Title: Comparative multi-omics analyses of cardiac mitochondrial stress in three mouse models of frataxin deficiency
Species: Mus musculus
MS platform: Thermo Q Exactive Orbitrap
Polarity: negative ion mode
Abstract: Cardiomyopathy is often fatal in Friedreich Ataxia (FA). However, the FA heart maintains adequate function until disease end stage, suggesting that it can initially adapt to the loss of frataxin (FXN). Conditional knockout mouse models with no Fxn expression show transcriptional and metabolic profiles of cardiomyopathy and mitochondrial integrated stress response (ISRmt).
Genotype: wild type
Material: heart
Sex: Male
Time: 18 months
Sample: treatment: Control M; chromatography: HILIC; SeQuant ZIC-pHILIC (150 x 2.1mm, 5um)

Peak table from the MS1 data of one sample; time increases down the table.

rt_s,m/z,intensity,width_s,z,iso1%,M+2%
836,168.005,1.6e4,41,-,-,-
836,193.050,1.4e4,37,-,-,-
837,195.992,1.4e5,17,-,-,-
837,165.040,7.9e4,27,-,-,-
837,554.123,1.8e4,8,-,-,-
837,187.061,1.5e4,29,-,-,-
837,125.047,1.4e4,12,-,-,-
838,403.555,2.9e4,12,-,-,-
838,83.014,1.4e4,21,-,-,-
839,119.024,2.0e4,114,-,-,-
839,145.025,1.4e4,7,-,-,-
839,136.015,1.3e4,21,-,-,-
841,154.975,5.0e4,18,-,-,-
841,300.541,4.2e4,14,-,-,-
841,235.046,2.1e4,46,-,-,-
842,118.998,5.7e4,20,-,-,-
842,313.004,4.3e4,25,-,-,-
842,602.090,4.2e4,14,-,-,-
842,306.940,1.2e4,7,-,-,-
843,177.048,2.4e4,41,-,-,-
843,112.012,1.5e4,55,-,-,-
845,181.947,2.0e4,33,-,-,-
845,164.957,1.8e4,56,-,-,-
845,206.046,1.6e4,26,-,-,-
845,120.045,1.4e4,16,-,-,-
845,174.019,1.2e4,16,-,-,-
845,181.014,1.2e4,13,-,-,-
846,150.001,3.6e4,16,-,-,-
846,275.088,2.2e4,11,-,-,-
846,197.045,1.7e4,48,-,-,-
846,193.062,1.5e4,30,-,-,-
846,140.986,1.4e4,18,-,-,-
847,236.023,5.5e4,15,-,-,-
847,303.083,4.2e4,16,-,-,-
847,274.872,2.2e4,28,-,-,-
847,155.010,2.0e4,104,-,-,-
847,192.958,1.8e4,30,-,-,-
847,280.013,1.5e4,11,-,-,-
847,177.092,1.4e4,19,-,-,-
849,112.987,3.0e4,20,-,-,-
849,785.026,2.5e4,16,-,-,-
849,149.009,1.5e4,12,-,-,-
849,209.057,1.5e4,30,-,-,-
849,260.963,1.5e4,19,-,-,-
849,89.045,1.5e4,73,-,-,-
850,195.906,2.7e4,32,-,-,-
850,166.062,1.5e4,22,-,-,-
850,175.061,1.4e4,53,-,-,-
850,109.008,1.3e4,17,-,-,-
851,687.050,9.5e4,16,1,23,-
851,588.074,4.0e4,12,-,-,-
851,763.044,2.3e4,13,-,-,-
851,117.023,1.5e4,12,-,-,-
851,192.103,1.4e4,11,-,-,-
851,201.077,1.3e4,16,-,-,-
853,154.928,3.6e4,62,-,-,-
853,709.032,2.5e4,15,-,-,-
853,807.008,2.3e4,11,-,-,-
853,276.940,1.5e4,25,-,-,-
853,244.985,1.4e4,24,-,-,-
853,73.899,1.3e4,7,-,-,-
854,261.073,4.7e4,13,-,-,-
854,217.980,1.9e4,13,-,-,-
854,198.077,1.6e4,17,-,-,-
854,172.958,1.3e4,15,-,-,-
854,327.114,1.3e4,9,-,-,-
855,114.936,5.7e4,38,-,-,-
855,190.051,2.2e4,290,-,-,-
855,149.988,2.1e4,220,-,-,-
855,200.056,1.5e4,47,-,-,-
855,118.969,1.4e4,15,-,-,-
857,189.124,4.7e4,20,-,-,-
857,159.102,2.6e4,290,-,-,-
857,283.028,1.8e4,30,-,-,-
857,169.098,1.7e4,13,-,-,-
858,387.045,7.0e4,15,-,-,-
858,260.976,5.7e4,36,-,-,-
858,282.957,2.2e4,26,-,-,-
858,409.027,2.0e4,8,-,-,-
858,325.071,1.8e4,12,-,-,-
858,143.054,1.7e4,137,-,-,-
858,328.925,1.4e4,16,-,-,-
858,185.057,1.4e4,12,-,-,-
859,181.009,1.9e4,25,-,-,-
859,136.007,1.6e4,16,-,-,-
859,173.057,1.5e4,16,-,-,-
859,136.015,1.5e4,8,-,-,-
859,203.046,1.5e4,12,-,-,-
861,180.017,1.6e4,33,-,-,-
862,311.049,3.4e4,13,-,-,-
862,229.046,3.1e4,12,-,-,-
862,388.993,2.9e4,15,-,-,-
862,208.947,1.4e4,7,-,-,-
862,213.186,1.4e4,11,-,-,-
863,247.057,1.1e5,12,-,-,-
863,395.087,4.7e4,17,-,-,-
863,272.883,2.4e4,29,-,-,-
863,97.029,2.1e4,284,-,-,-
863,132.995,1.6e4,7,-,-,-
865,168.981,2.7e4,30,-,-,-
865,485.986,2.0e4,7,-,-,-
865,193.035,1.7e4,13,-,-,-
865,125.900,1.5e4,24,-,-,-
865,164.994,1.4e4,35,-,-,-
865,143.021,1.3e4,33,-,-,-
866,351.057,3.5e4,11,-,-,-
866,210.972,3.5e4,11,-,-,-
866,177.032,3.5e4,297,-,-,-
866,546.075,2.5e4,34,-,-,-
867,388.008,1.0e5,15,-,-,-
867,186.965,2.2e4,13,-,-,-
867,288.950,1.9e4,9,-,-,-
867,157.025,1.6e4,50,-,-,-
867,186.041,1.4e4,40,-,-,-
867,141.092,1.2e4,12,-,-,-
869,744.083,4.7e4,16,-,-,-
869,208.937,2.1e4,9,-,-,-
869,354.061,2.1e4,26,-,-,-
869,304.982,1.9e4,12,-,-,-
869,173.009,1.3e4,11,-,-,-
870,282.953,3.5e4,12,-,-,-
870,125.047,1.2e4,22,-,-,-
871,463.993,9.7e4,13,-,-,-
871,485.974,4.1e4,12,-,-,-
871,118.942,3.4e4,21,-,-,-
871,176.926,2.2e4,9,-,-,-
871,583.943,2.1e4,8,-,-,-
871,187.025,2.1e4,12,-,-,-
871,175.040,1.6e4,7,-,-,-
871,185.057,1.6e4,11,-,-,-
871,125.061,1.3e4,12,-,-,-
872,166.975,9.8e4,15,-,-,-
872,206.002,3.3e4,25,-,-,-
872,254.904,2.4e4,15,-,-,-
872,117.075,1.9e4,245,-,-,-
872,272.914,1.8e4,16,-,-,-
872,185.045,1.7e4,54,-,-,-
872,183.507,1.7e4,12,-,-,-
872,117.023,1.6e4,29,-,-,-
872,266.900,1.4e4,11,-,-,-
872,98.036,1.3e4,15,-,-,-
874,196.885,1.1e5,16,-,-,-
874,196.931,7.1e4,13,-,-,-
874,176.917,3.9e4,11,-,-,-
874,148.015,2.2e4,284,-,-,-
874,114.030,2.1e4,11,-,-,-
874,110.044,1.9e4,239,-,-,-
874,127.076,1.8e4,269,-,-,-
874,178.950,1.6e4,13,-,-,-
874,268.974,1.5e4,13,-,-,-
874,206.046,1.3e4,11,-,-,-
875,195.927,7.1e4,12,-,-,-
875,336.858,4.1e4,12,-,-,-
875,218.905,3.5e4,15,-,-,-
875,183.011,2.8e4,15,-,-,-
875,254.949,2.6e4,19,-,-,-
875,97.959,2.6e4,15,-,-,-
875,223.009,1.5e4,15,-,-,-
875,253.093,1.3e4,21,-,-,-
876,178.963,5.3e4,20,-,-,-
876,167.504,4.3e4,17,-,-,-
876,320.977,4.2e4,13,-,-,-
876,288.987,3.9e4,16,-,-,-
876,160.025,3.8e4,18,-,-,-
876,336.868,3.7e4,20,-,-,-
876,238.891,3.0e4,15,-,-,-
876,259.839,2.3e4,8,-,-,-
878,433.983,5.3e4,16,-,-,-
878,604.069,3.1e4,17,-,-,-
878,238.901,2.8e4,24,-,-,-
878,455.964,2.7e4,16,-,-,-
878,314.876,2.4e4,9,-,-,-
878,314.886,2.2e4,12,-,-,-
878,200.961,2.0e4,88,-,-,-
879,218.944,2.6e4,16,-,-,-
879,390.525,1.6e4,7,-,-,-
879,164.994,1.6e4,36,-,-,-
879,125.900,1.6e4,17,-,-,-
879,198.950,1.5e4,9,-,-,-
880,103.004,8.4e4,26,-,-,-
880,131.082,6.8e4,21,-,-,-
880,270.925,4.0e4,18,-,-,-
880,357.998,3.8e4,21,-,-,-
880,177.034,2.3e4,23,-,-,-
880,119.038,1.7e4,177,-,-,-
880,312.894,1.7e4,13,-,-,-
880,138.039,1.6e4,15,-,-,-
880,388.065,1.6e4,15,-,-,-
880,166.062,1.5e4,21,-,-,-
880,195.066,1.4e4,8,-,-,-
880,284.267,1.2e4,11,-,-,-
882,216.918,1.0e5,21,-,-,-
882,254.981,7.4e4,20,-,-,-
882,200.945,5.8e4,21,-,-,-
882,230.997,3.9e4,12,-,-,-
882,252.915,2.8e4,18,-,-,-
882,442.017,1.8e4,21,-,-,-
882,181.938,1.8e4,12,-,-,-
882,380.543,1.8e4,11,-,-,-
882,119.031,1.5e4,60,-,-,-
882,235.046,1.3e4,11,-,-,-
882,117.016,1.3e4,16,-,-,-
882,132.057,1.2e4,11,-,-,-
882,83.014,1.2e4,23,-,-,-
883,138.971,1.3e5,15,-,-,-
883,314.896,2.8e4,26,-,-,-
883,343.050,2.3e4,12,-,-,-
883,163.061,1.7e4,248,-,-,-
883,117.023,1.5e4,9,-,-,-
883,274.872,1.5e4,8,-,-,-
884,272.883,2.6e4,12,-,-,-
884,336.878,2.4e4,24,-,-,-
884,177.047,2.4e4,85,-,-,-
884,158.950,1.4e4,25,-,-,-
884,177.092,1.2e4,17,-,-,-
887,159.114,7.0e4,21,-,-,-
887,195.906,2.7e4,17,-,-,-
888,325.071,3.7e4,11,-,-,-
888,150.001,3.3e4,17,-,-,-
888,98.974,1.5e4,8,-,-,-
888,185.154,1.5e4,15,-,-,-
888,260.963,1.3e4,12,-,-,-
890,216.928,7.5e4,88,-,-,-
890,394.906,1.3e4,13,-,-,-
891,128.072,1.9e4,15,-,-,-
891,189.040,1.3e4,17,-,-,-
892,130.061,2.5e4,203,-,-,-
892,314.905,2.4e4,86,-,-,-
892,183.066,1.7e4,79,-,-,-
892,199.134,1.5e4,61,-,-,-
892,117.023,1.3e4,11,-,-,-
892,312.095,1.3e4,30,-,-,-
894,168.005,7.7e4,5,-,-,-
894,164.957,1.9e4,69,-,-,-
894,180.041,1.7e4,166,-,-,-
894,206.046,1.4e4,47,-,-,-
894,174.019,1.2e4,33,-,-,-
895,154.928,5.0e4,114,-,-,-
895,191.010,4.1e4,9,-,-,-
895,298.931,3.2e4,56,-,-,-
895,181.947,1.9e4,164,-,-,-
895,171.041,1.7e4,122,-,-,-
895,181.014,1.4e4,8,-,-,-
896,336.887,2.0e4,15,-,-,-
896,292.915,1.4e4,12,-,-,-
896,195.077,1.2e4,11,-,-,-
898,199.097,1.6e4,49,-,-,-
898,146.036,1.3e4,23,-,-,-
899,150.001,3.3e4,12,-,-,-
899,119.039,2.0e4,168,-,-,-
899,128.040,1.8e4,8,-,-,-
899,131.054,1.7e4,68,-,-,-
899,117.023,1.6e4,24,-,-,-
899,192.103,1.5e4,36,-,-,-
900,114.936,5.4e4,13,-,-,-
900,310.978,4.7e4,21,-,-,-
900,295.004,3.2e4,16,-,-,-
900,163.999,1.5e4,20,-,-,-
902,84.991,3.6e4,8,-,-,-
902,288.988,2.9e4,17,-,-,-
902,162.982,1.8e4,16,-,-,-
902,128.040,1.7e4,9,-,-,-
902,276.109,1.4e4,17,-,-,-
902,196.025,1.3e4,19,-,-,-
903,98.967,4.5e4,184,-,-,-
903,202.987,4.3e4,245,-,-,-
903,180.030,4.0e4,291,-,-,-
903,230.151,3.7e4,24,-,-,-
903,332.960,2.8e4,16,-,-,-
903,157.033,1.7e4,20,-,-,-
903,146.013,1.3e4,25,-,-,-
903,213.067,1.2e4,17,-,-,-
903,122.061,1.2e4,32,-,-,-
904,273.010,6.6e4,18,-,-,-
904,213.002,5.8e4,18,-,-,-
904,168.999,2.1e4,16,-,-,-
904,176.981,1.8e4,12,-,-,-
904,273.022,1.7e4,15,-,-,-
904,113.026,1.6e4,34,-,-,-
904,244.985,1.3e4,26,-,-,-
904,195.030,1.3e4,8,-,-,-
904,342.143,1.2e4,9,-,-,-
906,304.188,7.7e4,25,1,17,-
906,293.997,2.7e4,22,-,-,-
907,294.993,1.2e5,24,-,-,-
907,121.031,1.0e5,296,-,-,-
907,191.011,7.0e4,26,-,-,-
907,191.027,5.2e4,24,-,-,-
907,132.982,2.4e4,242,-,-,-
907,310.965,2.3e4,17,-,-,-
907,119.030,2.1e4,285,-,-,-
907,187.061,1.5e4,40,-,-,-
907,201.077,1.5e4,168,-,-,-
907,195.066,1.3e4,40,-,-,-
907,246.981,1.3e4,9,-,-,-
907,109.000,1.2e4,19,-,-,-
907,140.986,1.2e4,52,-,-,-
908,135.031,3.5e4,166,-,-,-
908,217.016,2.7e4,22,-,-,-
908,372.970,1.5e4,24,-,-,-
908,205.072,1.4e4,15,-,-,-
910,304.061,6.1e4,17,-,-,-
910,190.950,1.6e4,21,-,-,-
910,193.050,1.6e4,15,-,-,-
910,185.057,1.4e4,122,-,-,-
910,159.041,1.4e4,33,-,-,-
911,191.034,2.7e4,30,-,-,-
911,128.040,1.8e4,11,-,-,-
911,205.025,1.6e4,77,-,-,-
911,154.034,1.3e4,19,-,-,-
911,137.072,1.3e4,21,-,-,-
912,173.082,5.1e4,359,-,-,-
912,198.077,1.6e4,85,-,-,-
912,125.900,1.4e4,21,-,-,-
912,253.093,1.2e4,17,-,-,-
914,119.031,1.4e4,17,-,-,-
914,167.071,1.3e4,33,-,-,-
914,136.991,1.2e4,8,-,-,-
915,338.988,7.2e4,72,-,-,-
915,89.045,1.4e4,33,-,-,-
915,129.970,1.3e4,7,-,-,-
915,173.035,1.2e4,8,-,-,-
916,218.006,3.3e4,215,-,-,-
916,125.047,1.3e4,9,-,-,-
918,119.025,2.3e4,80,-,-,-
918,89.046,1.3e4,9,-,-,-
918,99.028,1.2e4,57,-,-,-
918,241.035,1.2e4,12,-,-,-
919,422.087,7.6e4,15,-,-,-
919,231.031,4.4e4,19,-,-,-
919,152.071,2.0e4,249,-,-,-
919,128.040,1.6e4,19,-,-,-
919,235.046,1.4e4,11,-,-,-
919,97.041,1.3e4,64,-,-,-
920,114.936,5.3e4,19,-,-,-
920,582.024,1.3e4,12,-,-,-
921,200.056,1.5e4,46,-,-,-
921,164.028,1.4e4,52,-,-,-
921,136.015,1.3e4,35,-,-,-
923,112.987,3.5e4,11,-,-,-
923,114.030,2.5e4,57,-,-,-
923,209.057,1.6e4,28,-,-,-
924,484.048,4.4e4,16,-,-,-
924,117.023,1.4e4,15,-,-,-
924,165.041,1.3e4,37,-,-,-
924,162.982,1.3e4,51,-,-,-
927,154.965,5.1e4,21,-,-,-
927,238.981,1.8e4,153,-,-,-
927,125.900,1.5e4,9,-,-,-
927,219.007,1.4e4,13,-,-,-
928,358.943,1.5e4,51,-,-,-
928,360.970,1.4e4,23,-,-,-
928,132.868,1.3e4,20,-,-,-
930,323.146,2.5e4,19,-,-,-
930,260.963,1.2e4,23,-,-,-
931,120.035,3.6e4,213,-,-,-
931,276.940,2.4e4,66,-,-,-
931,187.015,1.3e4,16,-,-,-
931,89.002,1.3e4,72,-,-,-
931,129.970,1.3e4,17,-,-,-
934,100.012,1.7e4,227,-,-,-
935,116.983,6.4e4,35,-,-,-
936,261.017,1.8e4,31,-,-,-
936,137.072,1.5e4,35,-,-,-
939,336.887,1.6e4,47,-,-,-
939,117.024,1.5e4,49,-,-,-
939,154.034,1.4e4,8,-,-,-
939,145.025,1.2e4,20,-,-,-
940,138.031,5.7e4,255,-,-,-
942,132.057,1.4e4,31,-,-,-
943,157.025,1.8e4,172,-,-,-
944,287.110,1.7e4,25,-,-,-
944,156.925,1.6e4,44,-,-,-
944,168.041,1.2e4,13,-,-,-
946,227.101,8.0e4,27,-,-,-
946,265.057,5.9e4,23,-,-,-
946,114.936,5.0e4,23,-,-,-
946,347.060,2.2e4,24,-,-,-
946,303.088,2.1e4,20,-,-,-
946,160.892,1.8e4,29,-,-,-
946,313.186,1.8e4,19,-,-,-
946,164.028,1.4e4,17,-,-,-
946,276.109,1.2e4,27,-,-,-
947,156.005,5.8e4,172,-,-,-
947,139.004,5.5e4,300,-,-,-
947,237.124,3.6e4,251,-,-,-
947,137.986,1.9e4,61,-,-,-
947,170.082,1.7e4,132,-,-,-
947,156.895,1.4e4,21,-,-,-
947,213.186,1.3e4,32,-,-,-
948,174.992,6.5e4,253,-,-,-
948,237.871,2.5e4,30,-,-,-
948,159.894,1.5e4,20,-,-,-
949,240.871,3.7e4,32,-,-,-
949,203.057,3.5e4,25,-,-,-
949,150.001,3.1e4,128,-,-,-
949,230.076,1.8e4,20,-,-,-
949,128.040,1.7e4,24,-,-,-
949,187.061,1.3e4,23,-,-,-
949,170.997,1.2e4,36,-,-,-
